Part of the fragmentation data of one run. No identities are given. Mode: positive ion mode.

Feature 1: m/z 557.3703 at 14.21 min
m/z 105.070|5; 341.285|88; 342.285|21; 359.295|100; 360.298|19; 361.304|4; 503.343|5; 521.345|5.

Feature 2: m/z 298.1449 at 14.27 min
m/z 103.053|10; 128.049|40; 129.048|5; 130.064|68; 131.068|6; 146.061|50; 147.065|4; 158.061|100; 159.065|9.

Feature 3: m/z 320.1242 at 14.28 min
m/z 98.982|34; 103.056|45; 105.073|70; 106.073|76; 107.047|33; 110.052|33; 118.062|29; 120.084|37; 122.064|51; 141.071|29; 160.110|34; 174.106|27; 175.107|43; 183.099|35; 255.094|65; 256.110|31; 260.113|35; 260.265|37; 266.188|26; 285.171|26; 287.145|30; 287.220|52; 292.131|29; 301.170|41; 303.165|44; 306.088|28; 318.120|30; 318.272|100.

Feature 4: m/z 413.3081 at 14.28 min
m/z 100.066|27; 104.066|27; 105.069|100; 107.085|46; 108.088|26; 112.115|39; 115.036|27; 122.139|26; 123.081|32; 124.111|42; 129.069|41; 133.090|33; 170.103|29; 257.101|36; 264.990|29; 268.109|33; 279.089|32; 291.100|28; 301.140|34; 303.166|38; 307.113|27; 329.152|31; 349.131|43; 367.168|42; 378.248|44; 394.304|85; 395.172|33; 395.290|33.

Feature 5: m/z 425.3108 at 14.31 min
m/z 105.075|89; 106.069|36; 107.077|88; 117.100|84; 125.093|37; 130.063|100; 133.083|94; 248.057|42; 255.080|45; 263.130|38; 268.996|36; 271.156|67; 281.129|89; 283.115|40; 301.200|37; 308.124|44; 311.174|41; 317.223|69; 321.110|37; 335.116|36; 335.281|38; 353.247|54; 357.272|65; 373.274|85; 388.273|63; 391.192|42; 406.194|36; 407.189|36.

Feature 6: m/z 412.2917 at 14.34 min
m/z 91.055|35; 98.093|99; 100.070|50; 110.062|41; 113.030|33; 131.081|31; 135.120|31; 148.079|41; 257.109|37; 263.119|50; 265.095|35; 269.186|52; 277.202|46; 281.106|33; 283.180|31; 308.122|33; 318.168|33; 319.242|33; 337.255|100; 339.271|62; 352.163|44; 357.327|31; 368.124|37; 378.188|50; 392.196|33; 396.173|44; 396.277|44; 410.290|33.

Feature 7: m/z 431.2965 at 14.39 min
m/z 100.071|4; 107.091|5; 287.204|5; 313.214|4; 411.290|42; 412.289|25; 413.292|4; 429.299|100; 431.292|37.

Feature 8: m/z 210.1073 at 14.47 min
m/z 89.034|8; 115.053|100; 116.050|30; 117.055|41; 118.056|7; 128.048|9; 129.050|6; 139.052|4; 140.051|6; 142.059|13; 143.062|6; 168.075|4.

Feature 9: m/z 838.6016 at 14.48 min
m/z 269.098|26; 272.177|12; 283.237|13; 287.128|20; 288.116|12; 305.128|57; 310.071|17; 358.156|11; 372.304|24; 384.168|18; 390.156|13; 394.216|11; 408.311|26; 413.204|15; 415.150|16; 417.183|20; 430.288|97; 431.131|18; 431.295|100; 432.170|38; 432.290|46; 433.192|36; 434.193|42; 435.159|15; 464.177|12; 513.166|13; 562.956|11; 838.592|26.

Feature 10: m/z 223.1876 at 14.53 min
m/z 91.046|11; 92.042|6; 94.057|6; 95.055|10; 104.040|7; 106.068|10; 107.056|33; 108.068|42; 109.087|12; 114.041|9; 116.089|7; 117.070|9; 118.047|6; 119.057|11; 120.075|6; 121.075|100; 122.078|48; 123.088|7; 130.060|7; 132.074|6; 133.077|30; 134.075|6; 135.084|8; 137.075|7; 147.094|42; 160.021|8; 167.124|7; 205.171|12.

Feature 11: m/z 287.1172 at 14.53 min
m/z 102.043|20; 106.061|61; 107.049|18; 116.839|5; 117.050|17; 119.077|33; 124.052|10; 131.068|15; 140.097|20; 152.935|9; 162.115|17; 168.069|13; 260.074|23; 267.077|39; 268.093|18; 268.167|11; 269.109|100; 270.141|31; 270.225|39; 272.113|17; 273.039|24; 284.130|11; 285.125|18; 285.217|20.

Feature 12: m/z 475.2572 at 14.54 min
m/z 103.049|7; 106.077|3; 107.048|7; 271.142|5; 296.137|3; 303.134|3; 304.957|3; 308.142|3; 311.159|6; 313.066|5; 314.092|4; 317.182|5; 327.201|7; 334.167|12; 337.115|4; 347.174|13; 360.121|4; 361.189|6; 362.199|6; 366.163|4; 422.136|4; 442.210|3; 443.394|3; 445.178|4; 457.239|4; 458.154|9; 473.260|9; 475.261|100.

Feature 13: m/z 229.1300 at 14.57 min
m/z 91.043|8; 95.005|11; 102.043|9; 103.045|27; 105.048|15; 106.074|16; 107.071|11; 112.990|5; 113.057|29; 115.051|100; 116.057|26; 117.068|28; 119.042|9; 128.061|55; 129.072|20; 130.084|21; 140.063|11; 141.073|17; 142.067|17; 142.935|5; 142.985|5; 145.102|9; 153.072|17; 155.074|13; 158.073|12; 183.074|8; 193.095|8.

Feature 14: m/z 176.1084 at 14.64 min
m/z 92.055|11; 93.044|10; 94.058|14; 103.043|15; 104.033|13; 105.068|25; 106.063|100; 107.095|10; 115.061|11; 116.917|6; 117.087|9; 118.061|87; 119.078|26; 119.994|6; 120.072|9; 131.063|8; 135.098|11.

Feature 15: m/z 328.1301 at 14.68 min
m/z 95.077|48; 97.060|35; 98.091|56; 103.053|100; 105.030|65; 119.089|42; 122.044|53; 124.050|31; 131.037|33; 145.030|37; 164.109|44; 255.079|86; 257.128|48; 270.117|35; 270.198|56; 282.125|57; 283.167|51; 288.148|40; 291.134|47; 293.097|57; 297.142|43; 300.154|57; 308.133|87; 310.087|48; 311.081|69; 311.155|48; 312.080|87; 326.125|36.

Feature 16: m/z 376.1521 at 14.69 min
m/z 106.064|24; 107.056|7; 130.071|11; 131.086|7; 156.048|13; 255.111|7; 256.101|6; 257.095|9; 270.101|9; 271.120|8; 274.173|8; 299.105|13; 313.122|7; 329.159|7; 331.143|24; 332.142|9; 339.114|10; 339.262|9; 341.125|11; 349.171|7; 356.171|9; 357.165|11; 357.285|6; 358.161|6; 359.134|40; 360.231|7; 374.211|32; 376.153|100.

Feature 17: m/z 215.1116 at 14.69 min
m/z 92.042|9; 94.063|5; 96.038|8; 100.011|9; 102.031|29; 103.052|51; 104.047|7; 105.057|9; 107.049|19; 112.014|7; 114.036|7; 115.045|7; 116.055|7; 118.037|38; 119.042|24; 120.053|5; 121.046|9; 128.053|7; 129.042|10; 130.061|100; 130.171|5; 131.075|19; 132.045|8; 141.064|7; 146.056|7; 155.070|8; 158.102|8; 199.233|8.

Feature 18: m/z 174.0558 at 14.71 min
m/z 91.051|32; 101.034|48; 102.027|56; 105.954|7; 106.061|100; 118.060|21; 119.072|30; 128.044|59; 129.037|74; 130.101|46; 134.097|50.

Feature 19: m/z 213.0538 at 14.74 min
m/z 89.024|17; 91.062|16; 97.005|19; 102.032|69; 103.049|23; 109.998|15; 113.043|11; 114.065|17; 115.058|100; 116.070|14; 117.060|14; 120.038|20; 121.043|20; 122.036|20; 126.042|22; 129.046|34; 130.047|27; 131.083|11; 132.042|19; 140.039|17; 141.049|5; 168.062|13; 169.061|14; 170.053|11; 174.042|12; 211.108|15; 213.051|22.

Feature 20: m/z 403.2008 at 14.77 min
m/z 106.057|9; 118.072|6; 120.096|5; 121.089|5; 129.054|20; 130.064|9; 143.060|6; 155.067|6; 263.150|4; 264.127|100; 265.127|12; 281.113|7; 290.169|5; 401.367|9; 403.196|5.

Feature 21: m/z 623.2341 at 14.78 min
m/z 142.063|44; 174.060|24; 271.120|57; 285.103|29; 286.107|49; 289.138|59; 290.159|35; 294.091|38; 303.103|100; 303.926|24; 304.141|28; 312.166|31; 315.107|78; 316.136|23; 319.149|35; 332.142|55; 333.116|31; 335.146|56; 336.122|53; 336.230|40; 337.193|35; 432.144|25; 450.176|60; 451.173|41; 464.154|35; 546.231|24; 620.450|28; 621.303|62.

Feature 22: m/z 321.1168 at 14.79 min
m/z 101.030|10; 106.066|72; 107.045|14; 110.076|17; 120.072|19; 121.058|10; 124.055|18; 128.051|23; 145.052|14; 156.053|53; 174.068|10; 254.088|43; 256.097|12; 260.088|12; 262.155|19; 272.138|12; 275.118|18; 283.116|25; 290.159|11; 291.176|11; 292.100|53; 293.104|11; 295.171|12; 301.096|100; 302.102|45; 303.120|33; 304.105|18; 319.113|25.

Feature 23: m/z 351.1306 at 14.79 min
m/z 101.053|9; 104.052|5; 106.064|100; 107.067|12; 111.029|5; 116.066|5; 128.050|15; 129.041|8; 130.060|10; 132.037|4; 133.084|4; 134.096|8; 136.078|6; 146.049|5; 148.083|5; 156.094|6; 174.047|6; 175.057|4; 204.061|4; 273.143|4; 290.178|22; 291.138|5; 292.121|8; 309.213|5; 315.161|4; 318.100|5; 334.136|6; 349.224|6.

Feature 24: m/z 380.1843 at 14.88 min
m/z 93.068|30; 95.082|49; 101.079|28; 103.050|49; 106.058|35; 112.074|31; 132.045|28; 133.093|28; 146.106|28; 163.126|30; 257.102|33; 259.123|29; 263.119|33; 277.129|39; 283.125|79; 324.162|100; 331.125|41; 335.133|28; 342.236|32; 344.087|29; 345.116|39; 345.261|38; 346.195|32; 361.178|29; 364.158|50; 378.170|39; 378.302|41; 378.451|34.

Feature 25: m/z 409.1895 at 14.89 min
m/z 98.097|4; 103.050|4; 105.071|21; 110.057|3; 130.065|6; 261.133|2; 267.110|2; 268.116|4; 269.107|24; 270.112|11; 279.152|8; 285.172|2; 288.119|4; 289.127|5; 305.133|3; 332.084|3; 337.249|3; 349.182|2; 354.274|5; 358.206|4; 363.175|3; 373.268|4; 381.197|4; 389.246|2; 391.205|3; 392.171|3; 407.274|4; 409.193|100.

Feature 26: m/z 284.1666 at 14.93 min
m/z 91.046|3; 103.049|3; 104.048|3; 105.066|4; 110.083|4; 115.055|7; 117.074|4; 120.077|3; 122.016|3; 129.050|4; 135.095|5; 138.082|4; 142.063|9; 143.071|23; 144.062|3; 145.055|4; 148.098|4; 150.052|4; 170.063|3; 212.130|3; 265.126|3; 266.162|7; 267.145|4; 268.128|8; 269.173|3; 271.069|9; 282.199|3; 284.163|100.

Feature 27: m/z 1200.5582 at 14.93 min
m/z 275.149|7; 346.170|7; 374.248|9; 426.195|7; 434.163|7; 447.146|7; 450.250|8; 452.175|9; 460.180|9; 534.093|8; 535.410|24; 536.389|10; 554.303|7; 557.401|19; 558.407|8; 571.212|12; 588.253|7; 595.224|6; 607.389|7; 620.277|7; 621.381|7; 656.271|7; 668.251|7; 725.288|10; 780.211|7; 832.260|7; 1198.424|9; 1200.567|100.

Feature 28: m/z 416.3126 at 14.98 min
m/z 105.074|28; 106.078|22; 107.085|29; 109.064|21; 110.071|26; 116.048|25; 124.076|24; 129.072|21; 144.075|21; 264.132|23; 278.140|77; 297.066|21; 302.100|100; 311.119|45; 315.120|32; 325.126|39; 326.107|29; 342.103|26; 345.167|27; 371.133|21; 380.286|59; 385.190|23; 389.096|23; 398.295|42; 399.335|41; 400.289|26; 401.205|26; 414.311|68.

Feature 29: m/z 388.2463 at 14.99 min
m/z 91.052|5; 105.068|10; 119.084|7; 271.172|11; 312.201|5; 317.227|11; 335.237|59; 336.239|13; 353.247|100; 354.248|23; 370.235|16; 371.256|48; 372.263|8.

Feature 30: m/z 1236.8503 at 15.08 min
m/z 335.240|7; 353.247|56; 354.253|11; 371.259|22; 372.260|5; 373.274|4; 389.270|75; 390.272|18; 391.280|5; 407.279|24; 408.283|4; 424.308|64; 425.313|17; 426.314|5; 429.260|4; 813.553|17; 814.546|11; 830.578|100; 831.579|54; 832.582|18.

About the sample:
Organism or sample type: Bacillus tequilensis
Instrument: micrOTOF-Q II
Preparation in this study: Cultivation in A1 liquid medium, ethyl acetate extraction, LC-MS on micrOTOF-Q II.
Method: micrOTOF-Q II
Medium: A1 liquid medium
Extract: ethyl acetate
Material: bacterial culture extract
Strain: BRB-191
Project: Marine Bacteria from Sao / Brazil
Tags: Marine, Bacteria
